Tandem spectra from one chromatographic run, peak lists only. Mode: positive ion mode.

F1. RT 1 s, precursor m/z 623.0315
high [> 50 %] at m/z 540.0049; 623.0317.
mid [15–50 %] at m/z 393.9691; 413.9775; 455.9902; 475.9923; 477.9876; 558.0164.
low [≤ 15 %] at m/z 287.9480; 289.9423; 329.9607; 331.9509; 351.9590; 353.9580; 415.9743; 457.9812; 478.9889; 541.0091.

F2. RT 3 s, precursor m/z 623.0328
high [> 50 %] at m/z 540.0073; 623.0328.
mid [15–50 %] at m/z 393.9696; 455.9888; 475.9926; 477.9873; 558.0184.
low [≤ 15 %] at m/z 289.9408; 290.9305; 329.9518; 331.9553; 351.9591; 353.9599; 413.9747; 415.9700; 457.9808; 478.9882; 541.0089.

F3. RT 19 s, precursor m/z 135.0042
high [> 50 %] at m/z 110.0357; 119.0357.
low [≤ 15 %] at m/z 102.0905; 107.0553; 110.0079; 112.0133; 119.0011.

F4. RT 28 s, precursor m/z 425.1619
high [> 50 %] at m/z 245.1002.
mid [15–50 %] at m/z 203.0546.
low [≤ 15 %] at m/z 201.0762; 204.0527; 238.0681; 246.1020.

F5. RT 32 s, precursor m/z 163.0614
high [> 50 %] at m/z 103.0561; 120.0824.
mid [15–50 %] at m/z 103.0373.
low [≤ 15 %] at m/z 102.0559; 102.0706; 102.0838; 108.0544; 119.0542; 144.0746.

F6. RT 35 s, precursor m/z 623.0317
high [> 50 %] at m/z 540.0051; 623.0324.
mid [15–50 %] at m/z 393.9707; 413.9761; 455.9847; 475.9958; 477.9911; 558.0167.
low [≤ 15 %] at m/z 125.9920; 289.9471; 331.9539; 351.9629; 353.9588; 395.9762; 415.9714; 457.9890; 478.9669; 541.0135.

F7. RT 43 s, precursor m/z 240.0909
high [> 50 %] at m/z 152.0407.
mid [15–50 %] at m/z 134.0245.
low [≤ 15 %] at m/z 96.0456; 108.0155; 110.0698; 112.0778; 127.0362; 130.0695; 131.0745; 146.0614; 146.0962; 153.0428; 154.0642; 167.0772; 192.0976; 196.1067; 198.1398; 199.0932.

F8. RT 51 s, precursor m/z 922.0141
high [> 50 %] at m/z 922.0239.
low [≤ 15 %] at m/z 116.0616; 175.1236; 267.0117; 301.1334; 371.1870; 382.0527; 649.9222; 677.9924.

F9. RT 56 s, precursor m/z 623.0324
high [> 50 %] at m/z 540.0064; 623.0330.
mid [15–50 %] at m/z 393.9676; 415.9697; 455.9856; 475.9937; 477.9888; 558.0153.
low [≤ 15 %] at m/z 289.9445; 331.9532; 351.9600; 353.9545; 373.9651; 395.9660; 413.9758; 457.9780; 478.9871; 541.0092.

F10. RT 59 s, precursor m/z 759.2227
high [> 50 %] at m/z 239.0969; 299.0581.
mid [15–50 %] at m/z 149.0471; 167.0553; 225.0461; 300.0698; 355.0727; 359.0233.
low [≤ 15 %] at m/z 281.0362; 285.0086; 344.9649; 356.0735; 357.0713; 360.0232; 373.0897; 416.0361; 418.9940; 429.0878.

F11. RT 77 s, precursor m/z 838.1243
high [> 50 %] at m/z 622.0280.
mid [15–50 %] at m/z 144.0802; 217.0980.
low [≤ 15 %] at m/z 144.0554; 145.0862; 188.0661; 218.0962; 301.0423; 356.0685; 621.9139; 623.0295.

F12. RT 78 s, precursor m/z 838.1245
high [> 50 %] at m/z 622.0331.
mid [15–50 %] at m/z 144.0827; 217.0965; 623.0321.
low [≤ 15 %] at m/z 217.0509; 227.1059; 624.0071; 624.0569.

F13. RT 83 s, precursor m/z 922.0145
high [> 50 %] at m/z 922.0211.
low [≤ 15 %] at m/z 237.0954; 249.0968; 257.0252; 260.1166; 302.1284; 643.9849; 790.9739.

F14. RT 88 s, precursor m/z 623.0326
high [> 50 %] at m/z 540.0065; 623.0316.
mid [15–50 %] at m/z 393.9702; 413.9767; 415.9713; 455.9913; 475.9933; 477.9880; 558.0168.
low [≤ 15 %] at m/z 125.9936; 287.9495; 289.9445; 331.9523; 351.9590; 395.9688; 457.9825; 478.9856; 541.0109.

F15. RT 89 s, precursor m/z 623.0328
high [> 50 %] at m/z 540.0043; 623.0329.
mid [15–50 %] at m/z 393.9704; 413.9769; 415.9726; 455.9892; 475.9938; 477.9908; 558.0162.
low [≤ 15 %] at m/z 269.9363; 287.9469; 289.9436; 331.9561; 351.9622; 353.9528; 457.9810; 478.9793; 541.0069.

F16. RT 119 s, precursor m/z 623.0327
high [> 50 %] at m/z 540.0063; 623.0336.
mid [15–50 %] at m/z 393.9706; 455.9862; 475.9950; 477.9882; 558.0165.
low [≤ 15 %] at m/z 269.9355; 289.9432; 329.9611; 331.9540; 351.9565; 353.9555; 395.9683; 413.9781; 415.9742; 457.9783; 541.0110.

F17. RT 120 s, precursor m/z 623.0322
high [> 50 %] at m/z 540.0062; 623.0323.
mid [15–50 %] at m/z 393.9686; 413.9763; 455.9900; 475.9941; 477.9890; 558.0166.
low [≤ 15 %] at m/z 287.9465; 289.9470; 291.9390; 331.9561; 351.9593; 373.9669; 415.9726; 457.9757; 478.9880; 541.0101.

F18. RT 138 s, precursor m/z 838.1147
high [> 50 %] at m/z 622.0247.
mid [15–50 %] at m/z 144.0823; 217.0957.
low [≤ 15 %] at m/z 145.0839; 146.0867; 167.0550; 174.0175; 218.0938; 239.0881; 356.0659; 356.1507; 430.0902; 435.0829; 621.8773; 621.9309; 623.0152.

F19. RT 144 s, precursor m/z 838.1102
high [> 50 %] at m/z 622.0323.
mid [15–50 %] at m/z 144.0850; 217.0992.
low [≤ 15 %] at m/z 167.0573; 185.9718; 218.1039; 225.0406; 299.0617; 357.0627; 359.0214; 381.0629; 477.9639; 539.9858; 621.8683; 623.0325; 643.9571; 776.8759.

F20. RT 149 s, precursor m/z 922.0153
high [> 50 %] at m/z 301.0708.
mid [15–50 %] at m/z 107.8651; 302.0794.
low [≤ 15 %] at m/z 169.9833; 176.0610; 243.0901; 301.1389; 355.0582; 486.9893; 504.0644; 647.2192; 789.9994.

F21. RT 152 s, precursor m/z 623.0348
high [> 50 %] at m/z 540.0065; 623.0336.
mid [15–50 %] at m/z 393.9681; 413.9771; 415.9720; 455.9862; 475.9947; 477.9894; 558.0176.
low [≤ 15 %] at m/z 287.9505; 289.9458; 291.9384; 331.9541; 351.9591; 457.9827; 478.9810; 541.0126; 559.0258.

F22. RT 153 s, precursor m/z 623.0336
high [> 50 %] at m/z 540.0063; 623.0315.
mid [15–50 %] at m/z 331.9525; 393.9719; 413.9739; 455.9909; 475.9910; 477.9890; 558.0173.
low [≤ 15 %] at m/z 289.9467; 290.9287; 291.9367; 351.9566; 353.9486; 415.9694; 457.9837; 478.9858; 541.0094.

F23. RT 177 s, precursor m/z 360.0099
high [> 50 %] at m/z 170.0523; 300.1572.
mid [15–50 %] at m/z 127.0405; 144.0699; 145.0537; 168.0809; 175.0872; 176.0891; 196.0971; 228.1383; 239.1229; 240.0939; 258.1070; 276.1211; 318.1496; 318.1703.
low [≤ 15 %] at m/z 132.0753; 171.0029.

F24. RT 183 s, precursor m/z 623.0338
high [> 50 %] at m/z 540.0060; 623.0310.
mid [15–50 %] at m/z 393.9684; 415.9724; 455.9865; 475.9926; 477.9884; 558.0190.
low [≤ 15 %] at m/z 289.9389; 290.9306; 329.9616; 331.9541; 351.9591; 353.9549; 395.9688; 413.9792; 457.9810; 541.0095.

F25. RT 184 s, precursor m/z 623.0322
high [> 50 %] at m/z 540.0054; 623.0317.
mid [15–50 %] at m/z 393.9702; 413.9773; 415.9752; 455.9901; 475.9915; 477.9890; 558.0162.
low [≤ 15 %] at m/z 289.9460; 290.9276; 331.9546; 351.9574; 353.9561; 373.9659; 395.9692; 457.9776; 541.0125.

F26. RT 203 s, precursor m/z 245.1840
high [> 50 %] at m/z 172.0865; 216.0762.
mid [15–50 %] at m/z 170.0734; 173.0906; 198.0643; 243.0848.
low [≤ 15 %] at m/z 145.0379; 145.0725; 157.0726; 160.0450; 171.0758; 190.1050; 197.0853; 199.0651; 216.0420; 217.0803; 218.0841; 228.1157.

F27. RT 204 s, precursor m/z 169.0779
high [> 50 %] at m/z 169.0777.
low [≤ 15 %] at m/z 115.0541; 116.0429; 129.0489; 142.0693; 150.9554.

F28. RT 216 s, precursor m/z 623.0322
high [> 50 %] at m/z 540.0052; 623.0305.
mid [15–50 %] at m/z 393.9684; 415.9702; 455.9864; 475.9919; 477.9886; 558.0143.
low [≤ 15 %] at m/z 125.9944; 289.9475; 331.9543; 351.9594; 353.9557; 395.9670; 413.9721; 457.9818; 539.8894; 541.0082.

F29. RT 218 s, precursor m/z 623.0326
high [> 50 %] at m/z 540.0067; 623.0328.
mid [15–50 %] at m/z 393.9658; 455.9882; 475.9941; 477.9886; 558.0187.
low [≤ 15 %] at m/z 125.9940; 269.9365; 290.9258; 331.9566; 351.9616; 391.9770; 413.9777; 415.9728; 457.9769; 541.0125; 559.0109.

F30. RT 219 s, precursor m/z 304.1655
high [> 50 %] at m/z 121.0643; 149.0603; 244.1051.
mid [15–50 %] at m/z 107.0520; 110.0713; 114.0689.
low [≤ 15 %] at m/z 103.0550; 121.0312; 122.0726; 138.0666; 150.0654; 173.0733; 174.0263; 178.0857; 216.1132; 228.0747; 242.1217; 246.1088.

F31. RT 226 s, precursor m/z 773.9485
high [> 50 %] at m/z 462.2647; 480.2807; 481.2845.
mid [15–50 %] at m/z 463.2697; 498.2855.
low [≤ 15 %] at m/z 126.0223; 199.1474; 337.2478; 355.0596; 462.1646; 464.2455; 480.1826; 481.2187; 482.2573; 482.2882; 499.2932; 512.2720; 516.2894.

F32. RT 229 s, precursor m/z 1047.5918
high [> 50 %] at m/z 460.2546; 462.2689; 478.2597; 480.2744; 496.2698; 514.2838.
mid [15–50 %] at m/z 335.2296; 476.2487; 479.2660; 494.2530; 497.2738; 498.2821; 512.2730; 515.2744; 516.2869; 532.2873; 534.2477.
low [≤ 15 %] at m/z 481.2748.

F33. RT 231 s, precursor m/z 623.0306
high [> 50 %] at m/z 540.0073; 623.0317.
mid [15–50 %] at m/z 393.9697; 455.9844; 475.9922; 477.9893; 558.0170.
low [≤ 15 %] at m/z 289.9422; 329.9558; 331.9556; 351.9586; 373.9610; 395.9673; 413.9736; 415.9717; 457.9839; 478.9879; 541.0067.

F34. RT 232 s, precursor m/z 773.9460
high [> 50 %] at m/z 462.2659; 480.2761.
mid [15–50 %] at m/z 337.2514; 463.2696; 481.2791; 498.2866.
low [≤ 15 %] at m/z 319.2413; 338.2549; 464.2672; 482.2764; 499.2889; 500.2884; 516.2973; 517.3002.

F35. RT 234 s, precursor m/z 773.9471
high [> 50 %] at m/z 462.2658; 480.2763.
mid [15–50 %] at m/z 337.2514; 463.2693; 481.2803; 498.2863.
low [≤ 15 %] at m/z 319.2422; 338.2551; 464.2677; 482.2788; 499.2898; 516.2974; 517.3024.

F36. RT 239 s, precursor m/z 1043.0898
high [> 50 %] at m/z 480.2767; 498.2866; 538.2792.
mid [15–50 %] at m/z 462.2668; 463.2720; 481.2792; 499.2910; 516.2969; 539.2844; 1031.5931; 1032.5969.
low [≤ 15 %] at m/z 337.2513; 464.2669; 482.2707; 500.2919; 517.3018; 540.2817; 1033.5975.

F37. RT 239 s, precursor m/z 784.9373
high [> 50 %] at m/z 462.2656; 480.2764; 538.2792.
mid [15–50 %] at m/z 337.2527; 463.2687; 481.2812; 498.2855; 520.2677; 539.2836.
low [≤ 15 %] at m/z 319.2409; 338.2545; 413.2632; 464.2677; 482.2779; 499.2921; 516.2984; 521.2767; 540.2774.

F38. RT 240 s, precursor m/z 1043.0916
high [> 50 %] at m/z 480.2775; 498.2872; 538.2801.
mid [15–50 %] at m/z 462.2639; 463.2706; 481.2812; 499.2892; 516.2993; 539.2817; 1031.5941; 1032.5996.
low [≤ 15 %] at m/z 337.2521; 482.2768; 500.2870; 517.3070; 520.2703; 540.2842; 1033.6003.

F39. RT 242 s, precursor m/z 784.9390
high [> 50 %] at m/z 462.2666; 480.2775; 538.2800.
mid [15–50 %] at m/z 337.2493; 463.2709; 481.2804; 498.2886; 520.2703; 539.2824.
low [≤ 15 %] at m/z 338.2511; 413.2672; 464.2646; 482.2776; 484.2453; 499.2805; 516.2971; 521.2725; 540.2820.

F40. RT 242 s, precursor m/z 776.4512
high [> 50 %] at m/z 462.2654; 480.2759.
mid [15–50 %] at m/z 337.2508; 463.2687; 481.2796; 498.2859.
low [≤ 15 %] at m/z 319.2419; 338.2547; 464.2682; 482.2782; 499.2892; 500.2871; 516.2975; 517.2987.

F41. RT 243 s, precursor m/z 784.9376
high [> 50 %] at m/z 462.2660; 480.2766; 538.2798.
mid [15–50 %] at m/z 337.2519; 463.2692; 481.2820; 498.2883; 520.2675; 539.2816.
low [≤ 15 %] at m/z 319.2401; 338.2557; 413.2684; 464.2632; 482.2788; 499.2896; 516.2949; 521.2670; 540.2811.

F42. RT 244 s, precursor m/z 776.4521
high [> 50 %] at m/z 462.2656; 480.2762.
mid [15–50 %] at m/z 337.2509; 463.2690; 481.2797; 498.2858.
low [≤ 15 %] at m/z 126.0237; 319.2407; 338.2563; 464.2672; 482.2780; 499.2897; 500.2882; 516.2973; 517.3020.

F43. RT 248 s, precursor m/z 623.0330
high [> 50 %] at m/z 540.0059; 623.0321.
mid [15–50 %] at m/z 393.9706; 415.9735; 455.9850; 475.9945; 477.9889; 558.0172.
low [≤ 15 %] at m/z 287.9503; 289.9414; 329.9539; 331.9538; 351.9572; 353.9548; 413.9750; 457.9831; 478.9857; 541.0095.

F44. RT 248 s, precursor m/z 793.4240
high [> 50 %] at m/z 462.2662; 480.2780.
mid [15–50 %] at m/z 337.2519; 463.2672; 481.2723; 498.2891; 500.2153; 538.2825.
low [≤ 15 %] at m/z 319.2415; 464.2661; 482.2793; 499.2898; 501.2132; 516.3074; 517.3042; 518.2146; 539.2622; 554.2620.

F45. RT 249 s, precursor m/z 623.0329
high [> 50 %] at m/z 540.0061; 623.0323.
mid [15–50 %] at m/z 393.9706; 413.9767; 455.9864; 475.9930; 477.9893; 558.0179.
low [≤ 15 %] at m/z 289.9453; 290.9230; 329.9576; 331.9521; 351.9599; 373.9675; 415.9713; 457.9819; 478.9803; 541.0098.

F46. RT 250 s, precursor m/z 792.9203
high [> 50 %] at m/z 462.2664; 480.2769.
mid [15–50 %] at m/z 337.2516; 463.2699; 481.2777; 498.2852; 500.2097; 538.2791.
low [≤ 15 %] at m/z 319.2382; 338.2582; 464.2688; 480.2064; 482.2805; 499.2870; 501.2169; 520.2631; 539.2881; 560.2554.

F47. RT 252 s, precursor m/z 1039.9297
high [> 50 %] at m/z 480.2765; 498.2882; 538.2813.
mid [15–50 %] at m/z 462.2649; 481.2825; 499.2899; 516.3017; 539.2864; 1031.5970; 1032.6021.
low [≤ 15 %] at m/z 337.2513; 463.2717; 482.2825; 500.2856; 517.3001; 520.2687; 540.2849; 1033.6033.

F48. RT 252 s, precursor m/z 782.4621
high [> 50 %] at m/z 462.2660; 480.2776; 538.2806.
mid [15–50 %] at m/z 337.2537; 463.2673; 481.2829; 498.2873; 520.2688; 539.2840.
low [≤ 15 %] at m/z 319.2417; 338.2559; 464.2697; 482.2800; 499.2925; 516.2977; 517.3041; 521.2725; 540.2784.

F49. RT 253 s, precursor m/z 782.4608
high [> 50 %] at m/z 462.2657; 480.2769; 538.2800.
mid [15–50 %] at m/z 337.2519; 463.2717; 481.2791; 498.2869; 520.2693; 539.2839.
low [≤ 15 %] at m/z 319.2412; 338.2547; 464.2726; 482.2780; 499.2910; 516.2937; 517.3066; 521.2761; 540.2753.

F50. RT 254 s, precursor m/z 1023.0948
high [> 50 %] at m/z 480.2779; 498.2859.
mid [15–50 %] at m/z 462.2643; 481.2801; 499.2939; 516.3035.
low [≤ 15 %] at m/z 337.2545; 462.1533; 463.2738; 482.2791; 498.1719; 500.2955; 517.2975; 1013.5781; 1014.5832; 1015.5607; 1015.6067.

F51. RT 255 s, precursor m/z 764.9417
high [> 50 %] at m/z 462.2648; 480.2744; 498.2858.
mid [15–50 %] at m/z 337.2494; 355.2625; 463.2701; 481.2816; 499.2930.
low [≤ 15 %] at m/z 126.0221; 309.2539; 338.2589; 464.2573; 465.2826; 480.1791; 482.2750; 500.2537; 500.2886; 516.2941.

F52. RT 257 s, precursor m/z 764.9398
high [> 50 %] at m/z 462.2668; 480.2742; 498.2885.
mid [15–50 %] at m/z 337.2525; 463.2672; 481.2813; 499.2899.
low [≤ 15 %] at m/z 309.2585; 319.2437; 338.2519; 355.2616; 356.2643; 366.1741; 464.2726; 480.1675; 482.2776; 500.2935; 516.2883.

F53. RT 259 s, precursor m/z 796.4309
high [> 50 %] at m/z 462.2681; 480.2750; 538.2784.
mid [15–50 %] at m/z 337.2561; 463.2705; 464.2628; 481.2791; 500.2139; 520.2673; 539.2864; 560.2632.
low [≤ 15 %] at m/z 319.2405; 338.2584; 498.2786; 499.2840; 521.2803; 540.2784; 561.2664.

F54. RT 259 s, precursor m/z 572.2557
high [> 50 %] at m/z 572.2502.
mid [15–50 %] at m/z 554.2275; 555.2386.
low [≤ 15 %] at m/z 187.1517; 208.0670; 209.0856; 227.1289; 319.2396; 337.2588; 377.2783; 462.2629; 502.3032; 516.1824; 518.1492; 520.2995; 534.1801; 536.2595; 552.2118.

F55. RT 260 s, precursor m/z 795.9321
high [> 50 %] at m/z 462.2696; 480.2723; 538.2851.
mid [15–50 %] at m/z 337.2532; 463.2663; 481.2773; 498.2856; 520.2731; 539.2921; 560.2597.
low [≤ 15 %] at m/z 338.2509; 464.2643; 482.2816; 499.2979; 500.2113; 518.2241; 521.2732; 561.2651.

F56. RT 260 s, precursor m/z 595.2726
high [> 50 %] at m/z 572.2539.
mid [15–50 %] at m/z 554.2461; 573.2576.
low [≤ 15 %] at m/z 555.2518; 574.2510.

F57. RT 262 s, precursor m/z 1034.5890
high [> 50 %] at m/z 480.2765; 498.2873.
mid [15–50 %] at m/z 462.2660; 481.2799; 499.2912; 516.2985; 1031.5990.
low [≤ 15 %] at m/z 337.2520; 463.2586; 464.2668; 482.2803; 500.2889; 517.2968; 518.2906; 520.2758; 521.2721; 538.2771; 1032.6055.

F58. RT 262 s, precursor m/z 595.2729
high [> 50 %] at m/z 572.2545.
mid [15–50 %] at m/z 554.2437; 573.2572.
low [≤ 15 %] at m/z 148.0038; 471.3110; 518.2330; 536.2361; 537.2262; 542.2870; 555.2420; 556.2480; 560.2806; 570.2232; 573.1815; 574.2620.

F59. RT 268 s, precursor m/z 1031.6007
high [> 50 %] at m/z 462.2723; 480.2778.
mid [15–50 %] at m/z 337.2566; 463.2634; 481.2830; 498.2916; 499.2949; 520.2677; 538.2842.
low [≤ 15 %] at m/z 462.2037; 464.2647; 478.2324; 478.2685; 482.2798; 498.2211; 500.2086; 502.2635; 518.2949.

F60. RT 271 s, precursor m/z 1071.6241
high [> 50 %] at m/z 518.2930; 536.3024.
mid [15–50 %] at m/z 500.2814; 519.2960; 520.3053; 537.3083; 538.3183; 554.3134.
low [≤ 15 %] at m/z 462.2681; 464.2820; 480.2784; 501.2911; 502.2915; 521.3135; 522.2878; 539.3169; 555.3162; 556.3325.

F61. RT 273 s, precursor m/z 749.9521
high [> 50 %] at m/z 464.2814.
mid [15–50 %] at m/z 465.2852; 482.2927.
low [≤ 15 %] at m/z 339.2663; 466.2834; 483.2970; 500.3036.

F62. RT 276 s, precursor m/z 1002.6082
high [> 50 %] at m/z 464.2814.
mid [15–50 %] at m/z 465.2845; 482.2915.
low [≤ 15 %] at m/z 339.2672; 466.2828; 483.2944; 500.3018; 501.3051.

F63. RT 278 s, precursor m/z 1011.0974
high [> 50 %] at m/z 464.2820; 482.2921; 500.3017; 522.2855.
mid [15–50 %] at m/z 465.2859; 483.2961; 501.3044; 523.2886.
low [≤ 15 %] at m/z 462.2647; 466.2796; 480.2769; 484.2932; 498.2903; 502.3053; 516.2975; 524.2850; 999.6012; 1000.6039.

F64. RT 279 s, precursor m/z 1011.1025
high [> 50 %] at m/z 464.2820; 500.3033; 522.2851.
mid [15–50 %] at m/z 465.2854; 482.2917; 483.2965; 501.3055; 523.2899.
low [≤ 15 %] at m/z 462.2654; 466.2814; 480.2726; 484.2945; 498.2856; 502.3025; 504.2714; 524.2881; 999.6050; 1000.6035.

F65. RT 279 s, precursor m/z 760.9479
high [> 50 %] at m/z 464.2816; 522.2838.
mid [15–50 %] at m/z 465.2838; 482.2929; 523.2882.
low [≤ 15 %] at m/z 339.2708; 462.2638; 466.2809; 480.2735; 483.2940; 486.2628; 500.3034; 501.3075; 504.2750; 505.2787; 524.2850.

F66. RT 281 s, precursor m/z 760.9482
high [> 50 %] at m/z 464.2817; 522.2855.
mid [15–50 %] at m/z 465.2842; 482.2924; 523.2880.
low [≤ 15 %] at m/z 339.2683; 462.2656; 464.1837; 466.2835; 480.2789; 483.2923; 486.2677; 500.3027; 504.2748; 505.2793; 524.2828.

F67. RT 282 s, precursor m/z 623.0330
high [> 50 %] at m/z 540.0073; 623.0327.
mid [15–50 %] at m/z 393.9695; 413.9755; 455.9872; 475.9926; 477.9908; 558.0176.
low [≤ 15 %] at m/z 287.9465; 289.9431; 291.9385; 331.9541; 351.9594; 395.9704; 415.9727; 457.9824; 478.9902; 541.0060.

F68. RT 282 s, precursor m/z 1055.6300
high [> 50 %] at m/z 464.2822; 520.3069.
mid [15–50 %] at m/z 248.0958; 271.2019; 465.2802; 482.2973; 502.2998; 521.3149.
low [≤ 15 %] at m/z 377.2798; 466.2862; 483.3030; 500.2998; 503.3002; 504.2881; 520.1977; 522.2881; 538.3170; 539.3240.

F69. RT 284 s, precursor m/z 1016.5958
high [> 50 %] at m/z 464.2823.
mid [15–50 %] at m/z 465.2854; 482.2899; 500.3032.
low [≤ 15 %] at m/z 337.2488; 339.2676; 462.2685; 463.2722; 466.2835; 480.2765; 481.2851; 483.2936; 501.3088; 502.2971; 504.2714; 522.2859; 523.2789.

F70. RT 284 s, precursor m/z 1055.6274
high [> 50 %] at m/z 464.2826; 520.3080; 522.3206.
mid [15–50 %] at m/z 465.2859; 482.2923; 500.3018; 502.2978; 504.3123; 523.3264.
low [≤ 15 %] at m/z 379.2985; 466.2834; 483.2931; 503.3004; 505.3163; 521.3145; 524.3254; 538.3187; 540.3352.

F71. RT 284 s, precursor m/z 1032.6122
high [> 50 %] at m/z 464.2813.
mid [15–50 %] at m/z 465.2847; 482.2921; 500.3029.
low [≤ 15 %] at m/z 339.2703; 462.2674; 466.2827; 480.2761; 483.2941; 484.2976; 501.3044; 502.2990; 504.3138; 522.3243.

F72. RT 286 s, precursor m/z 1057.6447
high [> 50 %] at m/z 464.2823; 504.3124; 522.3234.
mid [15–50 %] at m/z 465.2842; 505.3145; 523.3258.
low [≤ 15 %] at m/z 379.2993; 462.2686; 463.2680; 466.2871; 482.2930; 483.2977; 500.3018; 506.3094; 524.3288; 540.3313.

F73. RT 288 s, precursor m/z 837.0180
high [> 50 %] at m/z 522.3231.
mid [15–50 %] at m/z 504.3127; 505.3163; 523.3261.
low [≤ 15 %] at m/z 379.2970; 506.3152; 524.3234; 540.3336.

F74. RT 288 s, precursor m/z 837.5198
high [> 50 %] at m/z 522.3229.
mid [15–50 %] at m/z 504.3130; 505.3174; 523.3264.
low [≤ 15 %] at m/z 379.2977; 506.3137; 524.3257; 540.3333.

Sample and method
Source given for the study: animalia
MS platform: maXis
Preparation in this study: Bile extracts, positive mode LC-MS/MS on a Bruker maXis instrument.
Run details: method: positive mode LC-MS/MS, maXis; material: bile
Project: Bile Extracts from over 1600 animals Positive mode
